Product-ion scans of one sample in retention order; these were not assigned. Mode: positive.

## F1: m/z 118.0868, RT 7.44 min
m/z | Abund
:-: | :-:
99.947 | 173
118.086 | 1000

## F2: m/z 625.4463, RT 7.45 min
m/z | Abund
:-: | :-:
89.060 | 389
97.103 | 364
125.094 | 358
127.119 | 352
133.085 | 771
135.086 | 414
173.095 | 432
173.130 | 352
174.134 | 383
177.117 | 481
211.109 | 333
229.159 | 981
229.217 | 376
241.193 | 383
243.143 | 364
265.145 | 376
283.169 | 346
299.196 | 568
305.180 | 352
313.214 | 401
313.262 | 370
397.327 | 340
400.408 | 475
416.255 | 340
437.345 | 1000
607.432 | 512
623.026 | 340
625.454 | 580

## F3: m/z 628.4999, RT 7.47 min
m/z | Abund
:-: | :-:
123.119 | 413
165.073 | 427
201.163 | 455
202.120 | 413
221.139 | 413
233.125 | 406
249.041 | 441
283.214 | 476
333.232 | 441
349.265 | 665
393.364 | 497
411.367 | 427
420.338 | 434
420.418 | 581
422.189 | 518
424.328 | 406
437.358 | 888
441.338 | 545
447.389 | 434
462.728 | 441
472.313 | 406
557.436 | 448
581.410 | 469
593.261 | 448
608.443 | 448
613.428 | 476
625.452 | 608
628.491 | 1000

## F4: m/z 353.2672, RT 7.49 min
m/z | Abund
:-: | :-:
140.902 | 352
155.129 | 148
205.201 | 246
209.124 | 493
241.198 | 211
265.249 | 289
270.203 | 303
300.127 | 296
311.294 | 387
312.334 | 134
314.311 | 211
324.203 | 387
331.306 | 556
332.318 | 253
333.205 | 458
337.279 | 282
349.326 | 345
351.217 | 239
353.270 | 1000

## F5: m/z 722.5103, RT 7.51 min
m/z | Abund
:-: | :-:
143.984 | 61
168.111 | 63
181.118 | 77
191.102 | 62
202.168 | 71
209.121 | 68
279.194 | 67
281.117 | 63
283.154 | 75
349.204 | 66
359.175 | 78
361.224 | 82
389.265 | 71
391.244 | 92
411.362 | 62
421.385 | 79
437.217 | 61
551.360 | 63
576.263 | 65
638.363 | 77
697.857 | 91
707.505 | 87
718.387 | 73
719.452 | 147
719.480 | 174
720.200 | 63
720.497 | 67
722.511 | 1000

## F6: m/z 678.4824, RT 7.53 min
m/z | Abund
:-: | :-:
89.061 | 76
97.105 | 60
123.121 | 68
149.110 | 63
159.116 | 53
162.965 | 49
199.147 | 50
227.127 | 56
241.003 | 61
244.149 | 65
260.180 | 51
302.218 | 52
315.285 | 57
338.258 | 64
365.133 | 52
401.272 | 53
436.312 | 49
443.312 | 50
454.320 | 56
471.358 | 49
495.356 | 50
594.162 | 51
627.411 | 54
661.335 | 58
673.016 | 54
675.468 | 72
675.990 | 54
678.485 | 1000

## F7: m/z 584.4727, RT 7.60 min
m/z | Abund
:-: | :-:
112.040 | 593
117.097 | 619
166.086 | 525
168.129 | 458
173.104 | 678
181.112 | 415
191.133 | 593
193.111 | 585
197.193 | 551
203.099 | 441
225.127 | 398
241.244 | 424
249.873 | 475
272.833 | 525
279.194 | 475
301.230 | 441
307.860 | 678
317.165 | 500
375.211 | 415
411.281 | 568
411.354 | 398
425.340 | 508
511.318 | 432
525.416 | 695
567.446 | 593
581.368 | 491
582.470 | 568
584.466 | 1000

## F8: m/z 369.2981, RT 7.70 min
m/z | Abund
:-: | :-:
137.130 | 461
215.032 | 315
233.225 | 408
250.086 | 438
306.247 | 354
307.863 | 308
323.999 | 338
340.885 | 377
346.961 | 346
353.303 | 323
367.286 | 485
369.302 | 1000

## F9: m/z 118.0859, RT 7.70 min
m/z | Abund
:-: | :-:
98.987 | 353
102.690 | 299
118.086 | 1000

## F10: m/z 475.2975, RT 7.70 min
m/z | Abund
:-: | :-:
133.101 | 151
175.013 | 190
177.161 | 161
187.119 | 177
187.152 | 170
251.047 | 1000
252.042 | 180
264.194 | 190
307.116 | 418
312.200 | 212
340.698 | 174
362.223 | 289
363.170 | 903
364.186 | 305
364.241 | 241
378.186 | 164
401.009 | 215
419.231 | 408
420.237 | 225
421.099 | 158
423.076 | 180
441.330 | 161
455.328 | 232
455.389 | 203
457.308 | 203
473.301 | 151
473.339 | 164
475.294 | 560

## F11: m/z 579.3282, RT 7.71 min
m/z | Abund
:-: | :-:
117.067 | 272
140.070 | 222
145.121 | 346
152.996 | 234
176.154 | 257
180.988 | 319
216.988 | 214
219.004 | 222
235.001 | 269
244.983 | 424
258.995 | 253
262.999 | 1000
279.187 | 237
281.010 | 214
293.152 | 218
302.300 | 234
314.272 | 257
359.284 | 307
463.288 | 222
505.252 | 296
506.259 | 280
509.400 | 237
545.415 | 265
558.478 | 222
577.142 | 237
577.409 | 265
577.418 | 346
579.330 | 276

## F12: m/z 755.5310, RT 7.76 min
m/z | Abund
:-: | :-:
89.064 | 210
127.148 | 269
133.085 | 497
144.076 | 207
146.095 | 207
153.174 | 241
163.094 | 231
165.100 | 203
166.099 | 290
181.050 | 228
221.023 | 217
227.132 | 214
283.262 | 455
313.318 | 241
333.195 | 217
361.726 | 224
393.197 | 203
419.359 | 207
435.328 | 224
455.333 | 210
483.734 | 276
581.865 | 224
740.593 | 207
745.953 | 221
749.479 | 255
751.000 | 221
753.482 | 269
755.528 | 1000

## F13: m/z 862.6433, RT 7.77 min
m/z | Abund
:-: | :-:
133.084 | 624
177.108 | 414
199.152 | 340
211.092 | 340
247.096 | 346
265.210 | 340
283.147 | 346
295.147 | 407
307.155 | 358
312.143 | 370
328.195 | 370
381.965 | 333
391.212 | 457
433.281 | 346
463.309 | 401
541.448 | 333
569.336 | 370
599.407 | 451
616.326 | 426
623.483 | 364
664.440 | 340
704.446 | 340
717.385 | 389
745.502 | 376
807.511 | 333
821.457 | 370
843.545 | 352
862.641 | 1000

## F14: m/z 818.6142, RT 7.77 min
m/z | Abund
:-: | :-:
89.067 | 112
103.079 | 144
113.134 | 114
117.093 | 139
133.085 | 269
135.089 | 109
135.108 | 123
162.139 | 107
171.114 | 130
175.147 | 114
177.111 | 123
209.118 | 121
211.060 | 114
335.186 | 128
336.185 | 182
351.284 | 134
353.308 | 166
399.231 | 118
417.273 | 125
425.344 | 116
438.353 | 121
467.202 | 114
524.482 | 198
545.369 | 159
615.334 | 144
729.307 | 112
739.987 | 114
818.618 | 1000

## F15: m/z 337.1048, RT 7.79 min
m/z | Abund
:-: | :-:
107.968 | 495
110.062 | 431
115.071 | 284
143.107 | 275
155.178 | 449
199.057 | 211
250.992 | 211
285.947 | 293
303.182 | 422
312.681 | 55
320.288 | 468
321.310 | 385
334.132 | 303
335.179 | 174
337.105 | 1000

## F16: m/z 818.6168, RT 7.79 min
m/z | Abund
:-: | :-:
133.085 | 202
133.105 | 248
134.863 | 206
149.092 | 240
183.116 | 233
189.107 | 210
191.075 | 252
207.082 | 214
299.297 | 225
305.172 | 214
319.232 | 218
329.150 | 210
333.199 | 218
349.189 | 344
373.207 | 214
378.275 | 271
383.139 | 267
451.156 | 218
453.253 | 244
462.308 | 267
501.315 | 202
511.317 | 233
519.250 | 221
623.463 | 206
627.440 | 198
815.503 | 481
816.547 | 221
818.614 | 1000

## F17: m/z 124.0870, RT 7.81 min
m/z | Abund
:-: | :-:
114.230 | 261
124.089 | 1000

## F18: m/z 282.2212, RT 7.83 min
m/z | Abund
:-: | :-:
139.151 | 121
211.144 | 98
222.978 | 142
224.149 | 103
242.251 | 269
282.220 | 1000

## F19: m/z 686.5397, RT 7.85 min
m/z | Abund
:-: | :-:
89.061 | 193
97.100 | 95
133.085 | 170
139.144 | 155
141.165 | 105
151.114 | 93
171.104 | 111
177.114 | 182
197.129 | 79
211.240 | 145
225.115 | 122
233.203 | 95
259.171 | 80
283.153 | 91
299.297 | 82
313.282 | 79
319.076 | 95
331.188 | 92
399.211 | 80
436.274 | 79
441.275 | 88
564.299 | 102
650.434 | 111
658.984 | 80
667.308 | 80
669.521 | 200
670.517 | 101
686.540 | 1000

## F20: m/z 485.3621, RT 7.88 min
m/z | Abund
:-: | :-:
81.068 | 253
83.090 | 393
93.069 | 280
123.119 | 327
135.120 | 306
137.133 | 445
138.138 | 301
145.107 | 292
147.121 | 262
151.146 | 292
171.119 | 314
179.182 | 577
213.117 | 445
231.132 | 271
231.171 | 249
234.176 | 314
237.161 | 258
271.249 | 310
313.280 | 406
425.339 | 476
426.349 | 721
439.351 | 314
467.340 | 249
469.348 | 437
483.309 | 284
483.351 | 367
483.380 | 437
485.361 | 1000

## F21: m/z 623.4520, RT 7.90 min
m/z | Abund
:-: | :-:
89.080 | 432
109.103 | 414
133.085 | 911
140.067 | 674
144.073 | 385
177.109 | 657
187.097 | 461
209.124 | 432
221.198 | 379
247.130 | 373
286.159 | 473
289.244 | 521
295.123 | 379
296.261 | 361
297.114 | 385
307.246 | 432
320.188 | 367
417.317 | 396
505.275 | 787
506.791 | 414
569.316 | 450
614.937 | 876
615.442 | 533
617.415 | 485
618.426 | 391
620.427 | 373
621.412 | 781
623.452 | 1000

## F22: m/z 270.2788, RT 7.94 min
m/z | Abund
:-: | :-:
80.951 | 289
133.098 | 275
270.275 | 1000

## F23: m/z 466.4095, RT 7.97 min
m/z | Abund
:-: | :-:
87.041 | 48
89.060 | 47
95.082 | 42
97.101 | 44
125.127 | 43
127.036 | 60
133.087 | 269
141.161 | 41
171.122 | 54
177.111 | 59
189.090 | 46
213.072 | 59
215.181 | 43
221.144 | 48
239.151 | 117
259.133 | 41
261.226 | 43
288.201 | 41
343.319 | 58
387.318 | 53
395.229 | 43
423.313 | 52
430.245 | 51
449.338 | 47
449.383 | 1000
450.387 | 137
451.389 | 134
466.415 | 101

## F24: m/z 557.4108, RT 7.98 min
m/z | Abund
:-: | :-:
127.148 | 431
133.086 | 781
134.086 | 411
144.081 | 459
163.111 | 473
175.095 | 466
188.102 | 452
196.170 | 493
199.132 | 493
232.133 | 486
281.070 | 404
311.203 | 397
315.228 | 425
317.707 | 452
357.335 | 568
364.294 | 493
399.314 | 384
403.928 | 527
428.758 | 425
439.252 | 384
540.879 | 425
548.321 | 500
548.900 | 623
551.383 | 1000
551.875 | 486
552.032 | 575
552.387 | 425
557.403 | 534

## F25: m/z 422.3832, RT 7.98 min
m/z | Abund
:-: | :-:
89.061 | 204
133.085 | 262
134.095 | 139
143.069 | 115
171.143 | 100
177.112 | 171
177.139 | 101
191.110 | 104
195.123 | 341
197.098 | 100
203.181 | 72
207.130 | 70
226.181 | 95
233.076 | 83
275.265 | 86
285.178 | 69
294.178 | 113
298.012 | 69
299.290 | 72
353.747 | 81
405.357 | 1000
405.411 | 78
406.317 | 83
406.361 | 356
407.334 | 103
407.370 | 110
408.363 | 72
420.328 | 78

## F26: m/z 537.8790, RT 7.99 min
m/z | Abund
:-: | :-:
89.060 | 383
133.089 | 488
177.111 | 833
221.146 | 648
232.130 | 463
243.145 | 809
276.156 | 389
306.226 | 414
322.234 | 389
351.239 | 395
353.262 | 389
362.218 | 426
365.316 | 407
414.758 | 469
417.233 | 648
417.338 | 438
417.739 | 617
453.651 | 444
481.281 | 414
526.875 | 636
527.384 | 704
527.887 | 519
528.393 | 642
529.359 | 1000
529.867 | 704
535.362 | 771
535.910 | 778
537.872 | 784

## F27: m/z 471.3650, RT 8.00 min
m/z | Abund
:-: | :-:
111.042 | 198
151.077 | 139
166.089 | 219
167.077 | 219
177.108 | 241
182.103 | 136
183.140 | 136
192.115 | 235
201.141 | 154
213.952 | 130
219.180 | 154
232.176 | 145
246.234 | 182
261.108 | 151
316.076 | 136
377.267 | 167
391.338 | 139
405.328 | 127
405.404 | 151
407.363 | 139
411.370 | 145
439.344 | 142
451.386 | 198
452.352 | 154
455.350 | 139
469.371 | 281
469.410 | 142
471.371 | 1000

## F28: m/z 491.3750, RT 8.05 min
m/z | Abund
:-: | :-:
89.061 | 315
144.079 | 541
188.102 | 604
192.178 | 577
194.087 | 360
217.163 | 270
267.169 | 532
277.026 | 423
280.184 | 297
289.085 | 478
291.266 | 351
296.073 | 450
299.239 | 351
325.059 | 288
352.302 | 333
373.218 | 577
378.035 | 270
411.317 | 414
414.314 | 478
447.410 | 333
455.371 | 1000
473.390 | 414
473.782 | 441
483.861 | 378
485.331 | 577
485.849 | 432
489.350 | 342
491.372 | 315

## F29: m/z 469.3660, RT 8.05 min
m/z | Abund
:-: | :-:
89.060 | 307
96.046 | 294
97.105 | 346
102.065 | 342
123.112 | 491
135.114 | 320
137.133 | 500
166.086 | 768
177.115 | 544
183.115 | 303
199.152 | 294
201.165 | 404
210.114 | 421
254.145 | 285
257.155 | 294
301.216 | 285
313.309 | 430
332.169 | 373
340.720 | 285
351.205 | 430
381.351 | 285
391.338 | 588
392.340 | 412
410.361 | 290
412.806 | 303
449.304 | 360
463.321 | 373
469.366 | 1000

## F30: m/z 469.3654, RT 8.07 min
m/z | Abund
:-: | :-:
79.056 | 472
87.045 | 450
91.078 | 414
109.115 | 500
113.137 | 543
121.100 | 500
137.130 | 507
151.163 | 472
177.108 | 600
187.187 | 479
188.110 | 522
191.179 | 493
197.138 | 414
201.160 | 507
258.193 | 479
298.160 | 450
313.268 | 450
318.696 | 436
340.210 | 500
348.733 | 464
366.273 | 486
391.342 | 472
415.257 | 493
435.378 | 407
460.848 | 722
461.347 | 421
463.324 | 636
467.336 | 1000

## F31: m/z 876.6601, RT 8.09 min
m/z | Abund
:-: | :-:
128.152 | 321
133.086 | 576
135.096 | 241
141.121 | 292
144.089 | 274
175.069 | 274
177.116 | 325
203.181 | 250
221.130 | 278
245.137 | 307
252.131 | 302
271.151 | 245
307.274 | 274
313.026 | 260
337.268 | 250
343.278 | 330
366.262 | 264
414.346 | 307
486.296 | 260
524.362 | 278
524.459 | 316
548.442 | 330
552.322 | 269
559.174 | 274
672.206 | 245
859.614 | 245
874.657 | 344
876.655 | 1000

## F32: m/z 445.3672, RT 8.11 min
m/z | Abund
:-: | :-:
95.051 | 199
95.084 | 251
97.062 | 193
113.143 | 193
119.080 | 202
124.107 | 199
135.080 | 202
136.120 | 214
155.084 | 193
157.101 | 180
161.094 | 180
173.099 | 187
173.139 | 205
175.111 | 214
203.181 | 327
245.153 | 266
261.268 | 205
269.230 | 235
284.956 | 190
287.200 | 180
329.246 | 312
381.350 | 315
409.347 | 248
417.383 | 183
427.348 | 293
428.358 | 385
443.387 | 272
445.369 | 1000

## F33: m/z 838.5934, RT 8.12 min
m/z | Abund
:-: | :-:
111.074 | 387
123.121 | 365
166.076 | 360
189.109 | 376
226.950 | 344
231.186 | 296
277.181 | 306
281.130 | 301
335.230 | 344
351.209 | 328
413.287 | 306
430.885 | 360
492.303 | 317
495.249 | 312
523.376 | 618
525.252 | 306
549.317 | 322
569.374 | 328
596.446 | 355
647.264 | 312
649.461 | 355
718.397 | 296
834.652 | 409
835.515 | 489
835.535 | 349
835.553 | 441
836.563 | 403
838.590 | 1000

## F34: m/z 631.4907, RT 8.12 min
m/z | Abund
:-: | :-:
99.080 | 315
102.127 | 321
115.041 | 376
143.105 | 563
189.121 | 376
189.170 | 365
190.120 | 376
199.098 | 343
227.131 | 530
239.139 | 359
249.109 | 359
273.135 | 448
322.227 | 403
363.270 | 370
416.295 | 309
425.336 | 492
425.380 | 1000
427.349 | 608
429.371 | 354
443.307 | 354
455.397 | 448
469.375 | 309
495.362 | 448
580.465 | 354
597.423 | 354
613.580 | 420
627.913 | 315
631.483 | 591

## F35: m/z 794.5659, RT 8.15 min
m/z | Abund
:-: | :-:
139.107 | 380
219.136 | 387
243.215 | 450
256.140 | 426
275.199 | 395
281.177 | 465
293.142 | 380
301.271 | 357
307.200 | 380
308.163 | 380
447.288 | 357
447.339 | 434
470.845 | 612
472.394 | 380
473.847 | 395
497.268 | 364
604.455 | 512
644.752 | 426
647.476 | 380
737.582 | 380
775.477 | 496
781.607 | 364
789.362 | 372
791.539 | 752
792.546 | 690
792.918 | 496
793.030 | 450
794.561 | 1000

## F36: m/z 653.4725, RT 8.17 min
m/z | Abund
:-: | :-:
109.065 | 550
125.094 | 523
150.104 | 532
151.060 | 596
173.128 | 541
195.102 | 587
212.101 | 514
223.156 | 587
275.159 | 486
311.276 | 477
335.190 | 587
337.104 | 853
340.085 | 624
374.260 | 642
393.027 | 486
407.223 | 550
466.339 | 523
467.361 | 495
513.414 | 550
575.456 | 477
620.884 | 477
635.498 | 477
639.498 | 633
645.444 | 541
645.484 | 587
650.440 | 605
650.481 | 633
651.449 | 1000

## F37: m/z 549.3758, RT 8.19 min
m/z | Abund
:-: | :-:
80.946 | 312
107.088 | 507
109.103 | 347
111.082 | 396
123.121 | 326
127.110 | 354
161.118 | 403
188.135 | 333
224.108 | 319
225.115 | 396
267.078 | 340
275.163 | 340
305.214 | 306
320.868 | 306
339.294 | 347
363.251 | 354
377.313 | 403
389.245 | 319
391.201 | 319
420.948 | 347
436.918 | 312
453.346 | 354
487.375 | 389
501.217 | 340
513.364 | 556
528.980 | 382
540.006 | 319
549.380 | 1000

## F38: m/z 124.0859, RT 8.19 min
m/z | Abund
:-: | :-:
123.090 | 214
123.963 | 231
124.036 | 269
124.088 | 1000

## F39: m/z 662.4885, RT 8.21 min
m/z | Abund
:-: | :-:
133.088 | 93
133.105 | 85
137.133 | 83
145.123 | 301
145.150 | 94
146.054 | 97
151.080 | 99
155.104 | 88
278.178 | 91
289.242 | 88
310.705 | 96
319.186 | 97
344.716 | 86
407.259 | 85
409.348 | 91
464.512 | 122
480.317 | 88
487.349 | 102
503.339 | 111
564.385 | 86
613.447 | 99
616.400 | 89
625.467 | 106
647.466 | 91
649.523 | 94
659.382 | 85
660.458 | 100
662.484 | 1000

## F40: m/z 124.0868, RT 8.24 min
m/z | Abund
:-: | :-:
99.007 | 28
124.087 | 1000

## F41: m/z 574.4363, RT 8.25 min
m/z | Abund
:-: | :-:
89.057 | 96
99.078 | 105
125.063 | 96
133.087 | 87
141.121 | 83
151.116 | 83
163.150 | 191
168.109 | 156
179.108 | 109
193.119 | 105
213.211 | 91
217.163 | 89
223.127 | 93
227.124 | 89
262.108 | 103
280.125 | 107
293.176 | 125
309.798 | 147
327.281 | 111
328.329 | 89
348.335 | 125
359.261 | 103
369.312 | 127
399.338 | 100
501.128 | 145
562.912 | 111
571.410 | 93
574.440 | 1000

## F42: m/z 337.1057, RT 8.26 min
m/z | Abund
:-: | :-:
95.086 | 460
124.031 | 194
125.092 | 432
133.082 | 245
200.096 | 324
209.078 | 151
209.987 | 281
227.183 | 518
249.069 | 417
268.275 | 252
310.152 | 115
316.921 | 187
318.274 | 259
335.212 | 230
335.244 | 396
337.103 | 1000

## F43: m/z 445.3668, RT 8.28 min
m/z | Abund
:-: | :-:
90.976 | 368
93.079 | 421
95.049 | 327
95.086 | 614
115.075 | 479
119.085 | 327
121.098 | 363
145.097 | 327
147.118 | 327
173.136 | 421
187.150 | 339
195.130 | 327
199.146 | 386
203.178 | 368
224.194 | 462
240.180 | 345
251.178 | 345
261.181 | 327
275.271 | 614
287.201 | 339
314.864 | 509
329.168 | 392
366.342 | 339
391.338 | 339
413.340 | 398
427.359 | 603
443.286 | 380
445.367 | 1000

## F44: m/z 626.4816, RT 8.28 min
m/z | Abund
:-: | :-:
127.153 | 292
149.129 | 307
171.117 | 262
172.104 | 272
177.109 | 287
178.070 | 287
183.106 | 287
192.181 | 342
195.127 | 272
199.096 | 292
201.154 | 302
213.089 | 282
213.168 | 302
253.246 | 272
285.272 | 302
317.177 | 287
318.175 | 267
339.209 | 277
389.249 | 267
391.358 | 307
418.325 | 352
425.343 | 658
437.371 | 386
453.333 | 460
565.364 | 282
622.956 | 322
624.419 | 267
626.481 | 1000

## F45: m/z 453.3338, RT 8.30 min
m/z | Abund
:-: | :-:
91.055 | 80
95.089 | 110
96.091 | 112
108.090 | 129
114.092 | 88
121.102 | 129
122.102 | 116
137.134 | 93
143.090 | 85
149.151 | 93
158.962 | 81
159.120 | 85
165.165 | 110
177.203 | 112
187.150 | 185
203.179 | 140
215.180 | 161
217.192 | 121
219.168 | 85
255.219 | 83
275.182 | 85
316.234 | 100
323.194 | 85
392.339 | 123
437.338 | 89
451.249 | 85
451.359 | 198
453.335 | 1000

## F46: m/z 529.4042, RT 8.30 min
m/z | Abund
:-: | :-:
93.068 | 422
104.093 | 526
133.084 | 437
133.103 | 422
135.117 | 385
183.105 | 452
189.159 | 682
203.177 | 444
210.122 | 422
219.142 | 511
227.131 | 556
227.189 | 1000
233.091 | 452
234.130 | 570
250.187 | 459
253.146 | 422
254.161 | 378
255.211 | 385
261.184 | 378
271.148 | 415
419.342 | 415
450.202 | 393
451.364 | 533
452.356 | 385
460.975 | 444
509.384 | 822
510.414 | 415
529.404 | 926

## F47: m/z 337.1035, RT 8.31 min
m/z | Abund
:-: | :-:
112.084 | 1000
194.190 | 842
243.019 | 443
265.022 | 385
297.169 | 700
301.889 | 514
335.172 | 729

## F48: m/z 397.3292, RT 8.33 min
m/z | Abund
:-: | :-:
105.077 | 124
121.098 | 98
122.111 | 83
149.066 | 62
149.134 | 62
153.120 | 99
154.968 | 88
176.007 | 88
201.050 | 77
202.168 | 60
224.102 | 69
229.199 | 69
237.225 | 120
251.153 | 58
267.266 | 83
271.167 | 66
282.095 | 79
288.167 | 69
290.205 | 77
312.172 | 103
335.391 | 126
351.828 | 54
357.207 | 126
359.043 | 128
380.319 | 56
394.242 | 58
395.359 | 120
397.331 | 1000

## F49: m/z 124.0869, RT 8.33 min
m/z | Abund
:-: | :-:
107.067 | 219
118.898 | 156
124.084 | 1000

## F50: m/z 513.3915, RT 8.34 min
m/z | Abund
:-: | :-:
95.048 | 234
95.086 | 231
99.116 | 189
110.977 | 224
119.085 | 175
175.148 | 378
189.164 | 350
191.174 | 196
192.185 | 224
194.112 | 220
201.157 | 231
203.178 | 552
204.183 | 192
211.095 | 259
227.128 | 203
231.213 | 248
239.234 | 178
249.185 | 182
251.197 | 224
253.246 | 220
263.200 | 217
264.203 | 287
327.292 | 318
419.318 | 199
453.374 | 392
454.395 | 224
498.426 | 189
513.393 | 1000

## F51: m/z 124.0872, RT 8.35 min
m/z | Abund
:-: | :-:
92.350 | 312
124.087 | 1000

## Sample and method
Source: Homo sapiens
Acquired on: maXis
Run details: material: skin swab; clinical group: healthy; method: C18 reverse phase, ESI positive, maXis; extract: ethanol-water (1:1)
Dataset: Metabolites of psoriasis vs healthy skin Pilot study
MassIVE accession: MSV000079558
